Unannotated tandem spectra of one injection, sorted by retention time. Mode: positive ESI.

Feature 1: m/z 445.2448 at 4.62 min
(237.1794, 112)
(239.2112, 123)
(259.3111, 117)
(382.1678, 110)
(385.2892, 132)
(387.1106, 370)
(400.3290, 110)
(427.4859, 1000)
(428.2125, 382)
(429.2421, 394)

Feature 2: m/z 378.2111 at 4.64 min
(97.0450, 495)
(99.0567, 721)
(111.0676, 437)
(113.1041, 698)
(115.1028, 830)
(141.1191, 436)
(157.0525, 415)
(248.0520, 605)
(360.3514, 1000)
(361.2763, 818)

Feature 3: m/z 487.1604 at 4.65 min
(375.2452, 125)
(427.1729, 78)
(430.4193, 54)
(431.2270, 1000)
(469.3514, 184)
(470.2838, 89)

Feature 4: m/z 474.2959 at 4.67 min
(113.0087, 55)
(123.0092, 67)
(169.1675, 41)
(387.2333, 304)
(397.2695, 52)
(438.4480, 43)
(439.3000, 250)
(455.3440, 114)
(456.3108, 192)
(457.2377, 1000)

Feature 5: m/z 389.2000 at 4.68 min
(332.1332, 294)
(333.1354, 1000)
(389.1967, 358)

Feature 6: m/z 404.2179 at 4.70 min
(99.0571, 80)
(125.1579, 45)
(157.1755, 46)
(327.2200, 48)
(341.0863, 64)
(344.3106, 43)
(353.2292, 46)
(369.2197, 153)
(386.3792, 227)
(387.1960, 1000)

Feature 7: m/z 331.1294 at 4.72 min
(83.0783, 104)
(175.0023, 739)
(181.0164, 58)
(227.1364, 90)
(231.0636, 435)
(275.0910, 1000)
(313.2267, 46)

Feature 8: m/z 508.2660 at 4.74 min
(122.0090, 1000)
(123.0816, 67)
(378.1840, 69)
(448.2418, 57)
(472.9854, 99)
(489.4018, 68)
(490.3547, 236)
(491.2394, 176)

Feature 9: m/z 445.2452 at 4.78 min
(285.2693, 186)
(325.3772, 244)
(329.3459, 276)
(385.4399, 241)
(399.3370, 187)
(409.3097, 168)
(427.4201, 1000)
(428.3729, 559)
(429.1827, 167)
(436.7039, 186)

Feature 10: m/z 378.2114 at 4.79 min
(97.0741, 451)
(99.0641, 636)
(113.0581, 528)
(115.0883, 696)
(123.1122, 446)
(141.1315, 528)
(157.1605, 419)
(248.1873, 465)
(360.3161, 1000)
(361.1715, 919)

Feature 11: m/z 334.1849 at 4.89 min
(97.0174, 290)
(101.1309, 303)
(109.0765, 186)
(113.0016, 222)
(157.0206, 280)
(169.0856, 183)
(171.0798, 284)
(316.2142, 633)
(317.1721, 812)
(334.1882, 1000)

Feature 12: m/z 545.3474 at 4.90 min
(355.3066, 144)
(415.1202, 271)
(457.3416, 191)
(485.3555, 268)
(487.3195, 318)
(509.1614, 163)
(510.4458, 373)
(526.3590, 145)
(527.3586, 1000)
(528.3280, 556)

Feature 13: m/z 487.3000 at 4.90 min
(319.1083, 116)
(375.1708, 1000)
(431.2335, 245)

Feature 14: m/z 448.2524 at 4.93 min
(115.0430, 201)
(123.0790, 171)
(169.1587, 281)
(318.2219, 323)
(354.2207, 207)
(391.0820, 200)
(392.2453, 332)
(413.2337, 268)
(430.3345, 391)
(431.2181, 1000)

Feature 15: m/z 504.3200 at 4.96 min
(97.0642, 82)
(99.0436, 78)
(123.0800, 42)
(319.1082, 56)
(375.1709, 1000)
(431.2336, 644)
(487.2956, 160)

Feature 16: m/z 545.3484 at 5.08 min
(415.3812, 206)
(450.2638, 157)
(457.4259, 175)
(485.3094, 305)
(487.3407, 205)
(489.1654, 157)
(509.4109, 157)
(510.3576, 376)
(527.3438, 1000)
(528.3826, 608)

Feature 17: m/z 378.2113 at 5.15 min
(97.0850, 609)
(99.1006, 699)
(111.1472, 264)
(113.0703, 544)
(115.0487, 474)
(141.0647, 361)
(157.0945, 566)
(248.2396, 531)
(360.1992, 1000)
(361.1823, 979)

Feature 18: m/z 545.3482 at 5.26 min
(388.3809, 97)
(415.2908, 109)
(457.3181, 90)
(485.3571, 93)
(510.4387, 141)
(526.8130, 99)
(527.4305, 360)
(528.3376, 235)
(536.2898, 1000)
(537.0121, 354)

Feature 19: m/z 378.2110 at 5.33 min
(97.1024, 307)
(98.9774, 614)
(113.0784, 345)
(115.1470, 423)
(141.1367, 323)
(157.0700, 467)
(248.1165, 325)
(343.2454, 306)
(360.2676, 1000)
(361.2836, 674)

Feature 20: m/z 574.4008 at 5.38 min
(401.2383, 156)
(444.3338, 167)
(497.2502, 151)
(499.2830, 112)
(539.3336, 727)
(555.7943, 289)
(556.7374, 696)
(557.4137, 1000)
(565.1688, 491)
(566.0129, 167)

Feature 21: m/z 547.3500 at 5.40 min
(133.0856, 1000)
(169.0153, 654)
(170.1543, 641)
(217.8728, 629)
(267.8457, 669)
(276.8274, 629)
(325.8046, 700)
(352.3241, 590)
(426.3028, 666)
(426.9022, 620)

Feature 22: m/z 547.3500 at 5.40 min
(362.2833, 110)
(417.2893, 167)
(487.3689, 262)
(499.0225, 239)
(511.3440, 144)
(512.3088, 121)
(529.2180, 1000)
(530.2661, 430)
(538.5964, 139)
(541.0786, 174)

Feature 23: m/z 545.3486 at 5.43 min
(357.2646, 179)
(371.3257, 183)
(415.3133, 313)
(451.3555, 193)
(469.3641, 230)
(485.4391, 225)
(487.1953, 192)
(527.1486, 701)
(528.2784, 1000)
(536.3258, 329)

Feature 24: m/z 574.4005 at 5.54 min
(499.2420, 79)
(514.2968, 86)
(527.5788, 89)
(538.2769, 72)
(539.3159, 450)
(555.6087, 118)
(556.4421, 471)
(557.3498, 1000)
(565.2545, 421)
(565.9792, 137)

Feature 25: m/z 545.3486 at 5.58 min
(253.1607, 98)
(272.3215, 847)
(273.2800, 1000)
(299.2772, 115)
(321.7465, 157)
(371.2391, 98)
(509.5593, 152)
(510.5546, 104)
(527.5066, 487)
(528.4650, 293)

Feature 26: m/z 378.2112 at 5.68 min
(99.0621, 633)
(113.0529, 530)
(115.1101, 529)
(123.1021, 459)
(157.0246, 494)
(248.1869, 418)
(321.2847, 378)
(322.2087, 349)
(360.3127, 1000)
(361.2187, 939)

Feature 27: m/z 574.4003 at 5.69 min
(157.1364, 70)
(295.3267, 83)
(401.3947, 115)
(444.4146, 88)
(497.2449, 94)
(499.4647, 69)
(514.3113, 68)
(539.2500, 636)
(556.2997, 543)
(557.3575, 1000)

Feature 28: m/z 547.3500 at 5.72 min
(417.1770, 185)
(459.2961, 114)
(487.3324, 377)
(503.3985, 131)
(511.3103, 146)
(512.2490, 155)
(528.7126, 276)
(529.4259, 1000)
(530.3146, 596)
(538.0807, 181)

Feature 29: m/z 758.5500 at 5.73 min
(184.0729, 148)
(272.2579, 1000)

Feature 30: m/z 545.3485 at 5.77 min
(273.3173, 247)
(297.2135, 198)
(415.2381, 342)
(444.9635, 212)
(451.1348, 206)
(510.4828, 249)
(526.4020, 389)
(527.3882, 1000)
(528.6930, 248)
(536.7014, 388)

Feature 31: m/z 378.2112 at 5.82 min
(97.1356, 386)
(99.0428, 549)
(101.1032, 340)
(111.0849, 313)
(113.0468, 346)
(123.0244, 312)
(141.0359, 320)
(248.1056, 491)
(360.1044, 1000)
(361.1733, 712)

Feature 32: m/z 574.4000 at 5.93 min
(444.2088, 109)
(451.3984, 112)
(497.4097, 83)
(521.2955, 93)
(538.2186, 84)
(539.2958, 523)
(555.8982, 330)
(556.5007, 636)
(557.3521, 1000)
(574.4062, 530)

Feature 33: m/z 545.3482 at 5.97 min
(413.8382, 275)
(441.2332, 196)
(469.1700, 180)
(487.3257, 153)
(499.2713, 135)
(500.3128, 133)
(501.3714, 170)
(526.4219, 532)
(527.3189, 1000)
(528.3450, 801)

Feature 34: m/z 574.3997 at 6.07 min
(444.4536, 97)
(487.4740, 253)
(497.3966, 117)
(511.2992, 181)
(523.4818, 66)
(538.3912, 75)
(539.3990, 472)
(555.4728, 169)
(556.4863, 494)
(557.4668, 1000)

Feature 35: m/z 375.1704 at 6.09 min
(263.0462, 458)
(319.1086, 1000)
(375.1711, 610)

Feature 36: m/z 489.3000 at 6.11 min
(432.3115, 134)
(433.2530, 439)
(471.3869, 140)
(472.3582, 1000)

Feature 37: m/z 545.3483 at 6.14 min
(152.9581, 505)
(209.1443, 574)
(325.3119, 363)
(327.2372, 378)
(372.3359, 378)
(383.2846, 376)
(469.4001, 386)
(484.0919, 732)
(526.4495, 394)
(528.4298, 1000)

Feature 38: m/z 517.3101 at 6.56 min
(387.2442, 67)
(403.3971, 43)
(457.3011, 473)
(458.3112, 1000)
(459.3639, 64)
(481.3407, 78)
(482.3248, 41)
(498.7287, 60)
(499.4458, 485)
(500.3521, 144)

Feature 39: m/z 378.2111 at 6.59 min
(99.1223, 403)
(101.0981, 196)
(111.1354, 199)
(113.0257, 236)
(115.0300, 300)
(141.0821, 211)
(157.0620, 243)
(248.2321, 286)
(360.2907, 1000)
(361.1978, 515)

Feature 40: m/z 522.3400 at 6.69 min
(184.0839, 795)
(185.0656, 317)
(186.0554, 216)
(503.4399, 243)
(504.3805, 1000)

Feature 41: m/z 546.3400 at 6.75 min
(104.1065, 399)
(105.1098, 104)
(184.0729, 1000)
(185.0764, 312)
(186.0771, 162)
(527.3314, 54)
(528.3341, 79)
(546.3436, 294)

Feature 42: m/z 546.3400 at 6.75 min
(184.0912, 246)
(185.0690, 70)
(527.3725, 1000)
(528.3388, 400)
(529.3525, 45)

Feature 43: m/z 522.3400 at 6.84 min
(184.0903, 305)
(185.0728, 100)
(502.5884, 46)
(503.4125, 1000)
(504.3618, 701)

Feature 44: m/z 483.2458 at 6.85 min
(104.1067, 112)
(105.1099, 22)
(146.9816, 226)
(184.0731, 277)
(185.0767, 51)
(337.2732, 123)
(359.2552, 17)
(439.2214, 33)
(465.3166, 27)
(483.2475, 1000)

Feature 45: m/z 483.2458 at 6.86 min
(104.1334, 118)
(147.0196, 69)
(184.1160, 305)
(337.2867, 43)
(359.2859, 64)
(464.3394, 1000)
(465.2886, 303)

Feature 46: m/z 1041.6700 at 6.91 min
(104.1066, 605)
(105.1098, 97)
(184.0729, 1000)
(185.0765, 180)
(502.3282, 72)
(503.3313, 111)
(504.3341, 65)
(520.3388, 363)
(521.3419, 569)
(522.3439, 375)

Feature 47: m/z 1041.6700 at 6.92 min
(502.3920, 107)
(503.3906, 138)
(504.3721, 62)
(520.4156, 749)
(521.3900, 1000)
(522.3580, 509)
(535.4302, 72)
(623.5157, 267)
(624.5261, 459)
(625.4897, 286)

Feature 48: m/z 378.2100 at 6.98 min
(99.0549, 538)
(111.0598, 256)
(113.0652, 428)
(115.0659, 432)
(123.0538, 331)
(157.1296, 378)
(248.2255, 331)
(359.3701, 317)
(360.3513, 1000)
(361.1930, 625)

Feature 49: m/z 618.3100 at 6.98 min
(104.1065, 1000)
(319.1934, 91)
(439.1914, 58)
(443.1862, 105)
(455.1857, 156)
(473.1964, 42)
(499.2118, 204)
(502.2591, 447)
(558.2849, 609)
(618.3060, 244)

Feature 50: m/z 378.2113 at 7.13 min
(97.0678, 206)
(99.0871, 266)
(101.0362, 230)
(115.1286, 157)
(123.1012, 187)
(141.1060, 157)
(157.0532, 235)
(360.2701, 580)
(361.1525, 427)
(378.2165, 1000)

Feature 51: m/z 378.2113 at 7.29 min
(97.1116, 418)
(99.0667, 450)
(113.0238, 385)
(115.0366, 461)
(123.0609, 466)
(141.1157, 435)
(157.0092, 592)
(248.1177, 303)
(360.2803, 1000)
(361.3071, 815)

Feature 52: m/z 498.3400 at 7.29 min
(184.0730, 1000)
(185.0766, 449)
(186.0773, 335)

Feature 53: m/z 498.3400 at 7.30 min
(184.0473, 761)
(185.0635, 361)
(186.0969, 211)
(478.3916, 42)
(479.3926, 422)
(480.3693, 1000)
(498.3463, 89)

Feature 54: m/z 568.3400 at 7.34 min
(104.1067, 387)
(146.9817, 49)
(509.2625, 1000)
(568.3364, 135)

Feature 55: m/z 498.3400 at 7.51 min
(104.1066, 383)
(105.1098, 113)
(184.0729, 1000)
(185.0765, 347)
(186.0772, 177)
(479.3312, 54)
(480.3336, 71)
(498.3447, 169)

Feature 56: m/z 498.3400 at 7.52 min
(184.1487, 283)
(185.1039, 86)
(479.4122, 1000)
(480.2341, 258)

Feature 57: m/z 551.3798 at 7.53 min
(146.9815, 1000)
(346.3325, 573)
(368.3141, 57)
(492.3065, 991)
(551.3811, 201)

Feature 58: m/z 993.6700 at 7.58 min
(104.1067, 654)
(105.1099, 116)
(184.0731, 1000)
(185.0767, 203)
(478.3286, 86)
(479.3316, 119)
(480.3342, 73)
(496.3394, 487)
(497.3426, 713)
(498.3447, 496)

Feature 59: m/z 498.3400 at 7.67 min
(104.1066, 412)
(105.1098, 158)
(184.0730, 1000)
(185.0766, 367)
(186.0774, 288)
(480.3345, 107)
(498.3450, 260)

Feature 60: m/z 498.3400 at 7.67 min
(104.1016, 103)
(105.0908, 41)
(184.0915, 350)
(185.0931, 142)
(186.0695, 57)
(478.7370, 89)
(479.4020, 977)
(480.3861, 1000)

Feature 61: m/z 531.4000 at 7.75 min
(104.1066, 471)
(105.1099, 150)
(184.0730, 1000)
(185.0767, 384)
(186.0775, 240)
(513.3936, 160)
(531.4037, 564)

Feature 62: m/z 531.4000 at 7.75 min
(184.0628, 284)
(185.0588, 115)
(186.0717, 53)
(512.4687, 807)
(513.4641, 1000)

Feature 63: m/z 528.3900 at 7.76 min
(104.1067, 413)
(184.0730, 1000)
(510.3820, 111)
(528.3922, 488)

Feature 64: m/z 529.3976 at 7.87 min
(104.1066, 395)
(105.1098, 88)
(184.0729, 1000)
(185.0765, 215)
(512.3911, 106)

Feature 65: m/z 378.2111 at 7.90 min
(99.0445, 417)
(111.0508, 279)
(113.0737, 300)
(115.0823, 427)
(123.1436, 332)
(157.1020, 403)
(195.0971, 274)
(248.1328, 461)
(360.2844, 1000)
(361.2406, 940)

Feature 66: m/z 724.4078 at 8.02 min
(594.3515, 212)
(621.4332, 247)
(664.4919, 218)
(666.4548, 346)
(680.5535, 204)
(688.5522, 180)
(689.6801, 437)
(706.6916, 1000)
(707.5829, 390)
(715.7497, 296)

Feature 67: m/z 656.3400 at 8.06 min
(638.4488, 57)
(639.4048, 1000)

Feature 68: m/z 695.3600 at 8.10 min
(509.4512, 381)
(551.1553, 303)
(565.4099, 442)
(581.4308, 330)
(607.5056, 437)
(635.3610, 518)
(637.5392, 285)
(677.4474, 1000)
(678.4579, 843)
(686.9074, 754)

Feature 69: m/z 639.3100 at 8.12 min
(393.0848, 40)
(394.0885, 84)
(395.0917, 78)
(526.1828, 145)
(527.1852, 278)
(582.2444, 216)
(583.2476, 1000)
(639.3093, 160)

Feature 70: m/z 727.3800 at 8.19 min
(369.1817, 91)
(613.2682, 334)
(669.3292, 1000)
(670.3380, 59)
(727.3829, 383)

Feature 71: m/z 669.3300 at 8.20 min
(181.0260, 220)
(245.0936, 86)
(283.1094, 130)
(313.1198, 334)
(369.1822, 1000)
(370.1858, 76)
(557.2064, 525)
(613.2690, 792)
(614.2730, 98)
(669.3311, 307)

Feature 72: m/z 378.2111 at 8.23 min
(97.1000, 167)
(99.1122, 217)
(113.0125, 183)
(115.1443, 169)
(141.1228, 122)
(248.2089, 140)
(319.2318, 831)
(360.2131, 423)
(361.1857, 354)
(378.2065, 1000)

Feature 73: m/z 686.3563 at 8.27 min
(651.5430, 42)
(668.8604, 146)
(669.4655, 1000)

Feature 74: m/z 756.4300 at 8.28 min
(636.1059, 58)
(669.3859, 1000)
(738.2421, 47)
(747.2767, 209)

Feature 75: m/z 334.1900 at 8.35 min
(101.1237, 450)
(111.0554, 172)
(149.1647, 205)
(157.0304, 190)
(169.1768, 188)
(171.0997, 274)
(215.2633, 228)
(299.1701, 243)
(316.1668, 760)
(317.1505, 1000)

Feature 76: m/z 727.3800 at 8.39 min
(123.0415, 122)
(181.0835, 91)
(195.0981, 61)
(237.1093, 60)
(253.1014, 82)
(369.1833, 104)
(556.3984, 60)
(613.2722, 291)
(669.3291, 1000)
(727.3811, 312)

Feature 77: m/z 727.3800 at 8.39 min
(597.3824, 48)
(667.2659, 60)
(669.3440, 1000)
(709.4597, 62)

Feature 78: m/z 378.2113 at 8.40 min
(99.1284, 85)
(113.1228, 42)
(115.1290, 68)
(123.0455, 46)
(141.0506, 41)
(248.1341, 70)
(318.1642, 85)
(319.2201, 1000)
(360.2840, 143)
(361.1587, 155)

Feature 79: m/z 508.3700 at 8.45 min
(104.0584, 1000)
(184.0629, 102)
(378.2973, 45)
(431.3896, 70)
(448.3262, 77)
(449.3305, 93)
(473.2939, 50)
(489.4532, 133)
(490.3932, 363)
(491.3653, 120)

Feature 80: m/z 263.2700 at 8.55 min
(123.1640, 40)
(132.1356, 1000)
(217.1538, 47)
(245.2309, 576)

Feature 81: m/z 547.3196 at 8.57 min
(415.3169, 84)
(417.2309, 106)
(433.3170, 202)
(487.1809, 170)
(488.3474, 67)
(489.1785, 67)
(511.4781, 107)
(528.5640, 109)
(529.4046, 1000)
(530.3222, 208)

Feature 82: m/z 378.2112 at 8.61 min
(111.1018, 212)
(113.1000, 351)
(115.1579, 368)
(123.0535, 347)
(141.1322, 247)
(157.0893, 373)
(319.2691, 369)
(343.2069, 245)
(360.2780, 1000)
(361.1416, 628)

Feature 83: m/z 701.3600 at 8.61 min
(189.0308, 58)
(241.0621, 143)
(245.0933, 237)
(401.2077, 1000)
(701.3563, 61)

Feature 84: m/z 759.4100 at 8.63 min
(184.0729, 166)
(241.0616, 58)
(245.0932, 82)
(283.2625, 45)
(371.1986, 48)
(401.2076, 1000)
(701.3561, 507)
(759.3988, 65)

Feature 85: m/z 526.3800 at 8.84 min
(104.1066, 61)
(184.0730, 1000)
(185.0766, 383)
(186.0773, 283)
(508.3661, 46)
(526.3795, 103)

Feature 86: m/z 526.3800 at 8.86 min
(184.0861, 649)
(185.0608, 278)
(186.0656, 188)
(507.5153, 99)
(508.4222, 1000)
(509.4139, 197)

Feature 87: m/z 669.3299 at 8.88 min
(181.0257, 185)
(245.0933, 81)
(283.1089, 121)
(313.1193, 316)
(369.1817, 1000)
(557.2056, 558)
(613.2681, 926)
(669.3300, 409)

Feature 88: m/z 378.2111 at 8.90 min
(97.1245, 357)
(99.0733, 499)
(101.0032, 302)
(111.1347, 414)
(113.0452, 359)
(114.9906, 502)
(157.0397, 391)
(248.1484, 252)
(360.2316, 1000)
(361.1705, 917)

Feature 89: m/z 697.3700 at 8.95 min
(123.0414, 292)
(133.0858, 251)
(181.0833, 195)
(184.0729, 394)
(195.0986, 195)
(209.0775, 192)
(267.1194, 178)
(309.2779, 1000)
(310.2813, 651)
(311.2937, 172)

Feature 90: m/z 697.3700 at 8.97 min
(309.2966, 245)
(310.3624, 101)
(339.2858, 100)
(567.2705, 251)
(609.4710, 140)
(637.4835, 366)
(639.2705, 398)
(655.4247, 126)
(679.3685, 784)
(680.5091, 1000)

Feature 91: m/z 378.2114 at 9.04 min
(101.1404, 255)
(111.1320, 367)
(113.1349, 434)
(115.0584, 455)
(123.0827, 331)
(141.1818, 273)
(157.0930, 394)
(248.1515, 255)
(360.2118, 1000)
(361.2548, 725)

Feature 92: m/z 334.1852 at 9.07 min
(97.0903, 234)
(101.0326, 346)
(113.1408, 205)
(115.1519, 223)
(157.1216, 206)
(169.1247, 232)
(171.1080, 246)
(299.2045, 163)
(316.2630, 643)
(317.1648, 1000)

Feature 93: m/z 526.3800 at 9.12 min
(104.1067, 386)
(105.1099, 114)
(184.0731, 1000)
(185.0767, 359)
(186.0774, 208)
(507.3635, 53)
(508.3663, 102)
(526.3765, 224)

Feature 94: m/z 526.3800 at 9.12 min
(184.1088, 209)
(185.0931, 66)
(507.4262, 1000)
(508.3133, 275)

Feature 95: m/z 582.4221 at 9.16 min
(524.3899, 1000)
(526.3060, 40)
(564.3564, 58)
(565.4264, 144)

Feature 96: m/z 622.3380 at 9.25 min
(459.2888, 42)
(503.2679, 99)
(506.3025, 96)
(562.3381, 1000)
(563.2948, 197)
(587.3762, 41)
(603.5396, 63)
(604.4926, 267)
(605.3909, 112)
(613.3276, 50)

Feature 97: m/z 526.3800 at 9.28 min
(104.1066, 416)
(105.1098, 128)
(184.0730, 1000)
(185.0766, 414)
(186.0773, 274)
(508.3661, 115)
(526.3759, 298)

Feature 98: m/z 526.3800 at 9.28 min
(184.0810, 193)
(185.0645, 89)
(506.4351, 45)
(507.4599, 300)
(508.4221, 1000)

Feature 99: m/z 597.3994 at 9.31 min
(219.1640, 1000)
(524.2969, 43)
(579.7700, 74)
(580.3936, 180)

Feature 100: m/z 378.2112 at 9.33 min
(97.1123, 310)
(99.0618, 414)
(101.1139, 240)
(115.1285, 306)
(123.1133, 254)
(141.1501, 279)
(157.0934, 391)
(248.1705, 329)
(360.2552, 1000)
(361.2375, 735)

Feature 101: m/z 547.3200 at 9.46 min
(417.2912, 205)
(459.3169, 151)
(485.4800, 94)
(487.2694, 561)
(488.3384, 223)
(489.3162, 155)
(511.6522, 102)
(528.6105, 292)
(529.4022, 1000)
(530.3018, 443)

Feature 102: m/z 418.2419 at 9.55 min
(181.1024, 70)
(275.2001, 88)
(331.2859, 92)
(359.2816, 157)
(361.2097, 76)
(363.2102, 149)
(373.3019, 65)
(383.4486, 106)
(401.3110, 1000)
(402.2014, 189)

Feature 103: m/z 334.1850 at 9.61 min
(97.0949, 262)
(99.0014, 174)
(101.1221, 255)
(115.1231, 279)
(157.0553, 199)
(169.0709, 239)
(171.1712, 302)
(299.2604, 175)
(316.2702, 734)
(317.1687, 1000)

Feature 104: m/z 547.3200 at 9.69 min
(417.3381, 151)
(459.3835, 119)
(485.4425, 102)
(487.3831, 333)
(489.3573, 162)
(503.4346, 77)
(511.3780, 186)
(528.5984, 237)
(529.4835, 1000)
(530.3810, 329)

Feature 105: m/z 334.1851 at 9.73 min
(99.0963, 176)
(101.0106, 463)
(115.0760, 232)
(167.0853, 228)
(169.1394, 268)
(171.1688, 227)
(215.1169, 176)
(299.2028, 174)
(316.2726, 839)
(317.1904, 1000)

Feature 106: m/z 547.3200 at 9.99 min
(417.3082, 200)
(459.2750, 111)
(487.2416, 328)
(489.3167, 186)
(503.3916, 102)
(511.5609, 129)
(512.4335, 97)
(528.7360, 442)
(529.4553, 1000)
(530.3099, 413)

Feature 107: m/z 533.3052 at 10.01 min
(403.2547, 112)
(417.3631, 80)
(473.2375, 314)
(474.2346, 142)
(475.1752, 131)
(497.3706, 297)
(514.6066, 107)
(515.4241, 1000)
(516.3736, 176)
(524.8107, 238)

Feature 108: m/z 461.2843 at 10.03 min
(141.1785, 73)
(289.0963, 103)
(303.1841, 84)
(401.2264, 165)
(403.2028, 108)
(411.4147, 154)
(425.2168, 132)
(429.3673, 132)
(443.2931, 1000)
(444.3466, 242)

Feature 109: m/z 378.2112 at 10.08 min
(99.0448, 347)
(101.0664, 219)
(115.0834, 282)
(123.1269, 156)
(141.1187, 162)
(157.1636, 181)
(248.1803, 211)
(360.2488, 528)
(361.2449, 401)
(378.2147, 1000)

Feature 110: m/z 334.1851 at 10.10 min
(97.0576, 416)
(99.0858, 180)
(113.0201, 345)
(115.1386, 329)
(157.1682, 223)
(169.0751, 350)
(171.1446, 315)
(204.2210, 184)
(316.2190, 1000)
(317.2672, 986)

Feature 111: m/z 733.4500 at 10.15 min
(545.4117, 155)
(603.4609, 541)
(635.5369, 610)
(660.4897, 143)
(673.4796, 437)
(675.4975, 172)
(688.4066, 361)
(698.4951, 285)
(715.6216, 471)
(716.5584, 1000)

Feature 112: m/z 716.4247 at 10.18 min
(191.1302, 123)
(207.0789, 629)
(410.1827, 1000)
(508.3376, 114)
(548.1061, 725)
(604.2398, 245)
(657.4630, 137)
(660.4295, 613)
(698.7011, 170)
(699.5776, 424)

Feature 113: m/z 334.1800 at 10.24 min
(97.0882, 309)
(99.0791, 283)
(111.0572, 258)
(113.0634, 362)
(115.1087, 329)
(157.1843, 262)
(169.0620, 255)
(171.1786, 320)
(316.1391, 676)
(317.1473, 1000)

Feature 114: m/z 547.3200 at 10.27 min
(417.3328, 192)
(459.3779, 151)
(487.2598, 160)
(489.2680, 155)
(503.3888, 92)
(511.5457, 93)
(512.2534, 116)
(528.7032, 404)
(529.4854, 1000)
(530.3273, 416)

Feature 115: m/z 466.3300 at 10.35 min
(312.3624, 308)
(448.3347, 1000)
(449.3474, 78)

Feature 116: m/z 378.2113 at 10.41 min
(97.1357, 316)
(99.0764, 562)
(111.0518, 266)
(113.0884, 384)
(115.0576, 434)
(123.0595, 302)
(157.0864, 375)
(248.1369, 364)
(360.3004, 1000)
(361.2843, 746)

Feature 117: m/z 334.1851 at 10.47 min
(97.1042, 292)
(113.1303, 180)
(149.1444, 212)
(157.1388, 196)
(169.1638, 267)
(171.1448, 274)
(215.1487, 206)
(299.2845, 264)
(316.2571, 846)
(317.2317, 1000)

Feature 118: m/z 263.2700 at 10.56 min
(132.1019, 1000)
(245.2063, 313)

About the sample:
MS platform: LTQ Velos ETD
Study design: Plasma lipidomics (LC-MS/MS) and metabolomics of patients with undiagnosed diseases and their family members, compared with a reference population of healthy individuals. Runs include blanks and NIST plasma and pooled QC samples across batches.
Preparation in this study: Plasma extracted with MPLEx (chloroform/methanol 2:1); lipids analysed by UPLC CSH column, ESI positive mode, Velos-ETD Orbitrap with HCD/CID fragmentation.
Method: LC-MS/MS lipidomics, positive mode
Run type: pooled QC
Data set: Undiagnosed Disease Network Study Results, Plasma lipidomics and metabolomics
